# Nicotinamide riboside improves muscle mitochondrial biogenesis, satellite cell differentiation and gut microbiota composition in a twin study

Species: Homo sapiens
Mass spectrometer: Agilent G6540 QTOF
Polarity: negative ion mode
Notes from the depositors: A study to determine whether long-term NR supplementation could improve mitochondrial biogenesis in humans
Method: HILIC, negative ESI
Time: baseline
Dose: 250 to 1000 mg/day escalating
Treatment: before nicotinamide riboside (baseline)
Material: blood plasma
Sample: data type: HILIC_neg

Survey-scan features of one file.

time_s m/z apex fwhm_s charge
632 520.993 1.2e3 21 -
632 813.004 1.1e3 34 -
632 318.985 1.6e3 21 -
632 606.999 1.1e3 16 -
632 779.003 1.0e3 18 -
633 340.994 1.4e3 33 -
633 362.991 1.3e3 16 -
633 635.004 1.2e3 12 -
634 226.995 1.5e3 4 -
634 604.997 1.3e3 32 -
634 598.997 1.2e3 20 -
634 444.984 1.2e3 4 -
635 554.996 1.4e3 12 -
635 388.995 1.3e3 15 -
635 669.000 1.2e3 23 -
635 196.963 1.2e3 24 -
635 402.998 1.2e3 4 -
635 570.992 1.1e3 3 -
635 316.990 1.1e3 19 -
635 322.994 1.4e3 33 -
635 650.998 1.3e3 10 -
635 360.989 1.3e3 9 -
635 596.998 1.1e3 15 -
635 330.992 1.1e3 10 -
636 652.999 1.3e3 9 -
636 564.995 1.3e3 5 -
636 494.981 1.2e3 12 -
636 852.999 1.2e3 22 -
636 767.000 1.2e3 24 -
636 708.999 1.2e3 45 -
636 528.993 1.1e3 20 -
636 624.997 1.1e3 17 -
636 610.999 1.1e3 4 -
636 552.990 1.1e3 4 -
637 398.997 1.1e3 4 -
637 228.941 1.1e3 20 -
637 278.991 1.0e3 8 -
637 552.998 1.3e3 13 -
637 354.998 1.2e3 7 -
638 260.996 1.2e3 3 -
638 492.997 1.1e3 11 -
638 300.992 1.8e3 28 -
638 368.990 1.6e3 15 -
638 582.996 1.4e3 9 -
638 388.988 1.4e3 12 -
638 537.002 1.1e3 4 -
638 570.999 1.1e3 4 -
639 438.988 1.4e3 5 -
639 550.998 1.2e3 11 -
639 658.996 1.2e3 3 -
640 402.992 1.3e3 8 -
640 428.995 1.2e3 10 -
640 312.988 1.1e3 6 -
640 223.000 1.1e3 14 -
640 378.998 1.3e3 22 -
640 394.987 1.1e3 9 -
641 894.948 1.7e3 6 -
641 466.994 1.2e3 20 -
642 352.990 1.1e3 5 -
642 292.988 1.1e3 15 -
642 745.005 1.1e3 6 -
643 456.989 1.1e3 6 -
643 494.990 1.2e3 8 -
643 398.988 1.1e3 4 -
644 594.999 1.1e3 6 -
645 304.987 1.1e3 4 -
645 256.985 1.2e3 10 -
645 330.985 1.1e3 6 -
645 1188.919 1.1e3 2 -
647 336.986 1.3e3 9 -
647 446.986 1.1e3 5 -
648 486.995 1.2e3 21 -
648 518.985 1.2e3 6 -
648 771.002 1.1e3 42 -
648 462.988 1.4e3 5 -
648 526.993 1.2e3 32 -
648 801.003 1.1e3 26 -
649 436.991 1.7e3 5 -
649 366.991 1.5e3 8 -
649 476.991 1.5e3 43 -
649 352.985 1.2e3 6 -
649 328.986 1.1e3 12 -
649 448.990 1.2e3 4 -
650 290.991 1.6e3 7 -
650 496.993 1.5e3 11 -
650 650.999 1.3e3 9 -
650 402.998 1.3e3 4 -
650 796.999 1.2e3 27 -
650 524.996 1.2e3 21 -
650 364.989 1.1e3 18 -
651 394.991 1.7e3 5 -
651 438.996 1.7e3 20 -
651 334.993 1.4e3 10 -
651 554.993 1.4e3 4 -
651 688.992 1.2e3 5 -
651 733.005 1.2e3 12 -
652 332.997 1.7e3 13 -
652 291.006 1.5e3 4 -
652 640.993 1.4e3 8 -
652 328.989 1.3e3 7 -
